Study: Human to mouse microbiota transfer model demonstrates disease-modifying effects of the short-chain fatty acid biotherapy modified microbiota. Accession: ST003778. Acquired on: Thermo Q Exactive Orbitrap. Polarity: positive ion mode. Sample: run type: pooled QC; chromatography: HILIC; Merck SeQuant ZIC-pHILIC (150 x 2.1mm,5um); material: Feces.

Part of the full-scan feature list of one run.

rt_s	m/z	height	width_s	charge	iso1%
861	498.2570	4.6e5	9	-	-
861	345.0769	4.1e5	36	-	-
861	425.9790	3.0e5	13	-	-
861	413.7454	2.4e5	15	-	-
861	433.9935	2.0e5	8	-	-
861	150.0271	1.6e5	37	-	-
861	250.1333	1.5e5	5	-	-
862	374.0373	1.3e6	18	-	-
862	308.0433	4.8e5	10	-	-
862	637.1565	4.8e5	12	-	-
862	308.0344	4.6e5	8	-	-
862	162.0223	4.4e5	15	-	-
862	308.1589	4.3e5	7	-	-
862	132.0523	4.3e5	9	-	-
862	155.0432	2.7e5	14	-	-
862	697.0862	2.1e5	6	-	-
862	90.0915	1.9e5	32	-	-
862	234.1167	1.7e5	8	-	-
863	179.0490	1.4e6	14	-	-
863	519.1798	4.8e5	11	-	-
863	703.0993	4.8e5	12	-	-
863	681.1193	4.5e5	12	-	-
863	346.0463	4.3e5	12	-	-
863	132.1068	3.2e5	14	-	-
863	375.2399	2.4e5	25	-	-
863	725.0857	1.9e5	6	-	-
863	137.0462	1.6e5	12	-	-
863	409.0469	1.6e5	13	-	-
864	253.0858	1.2e6	11	-	-
864	203.1397	7.4e5	14	-	-
864	255.0592	6.2e5	12	-	-
864	291.0653	5.1e5	17	-	-
864	154.0479	4.7e5	7	-	-
864	263.0747	4.3e5	32	-	-
864	353.1936	4.3e5	14	-	-
864	276.1196	3.8e5	9	-	-
864	290.0805	3.4e5	13	-	-
864	149.0917	3.3e5	11	-	-
864	180.0450	2.1e5	35	-	-
864	359.2345	1.9e5	16	-	-
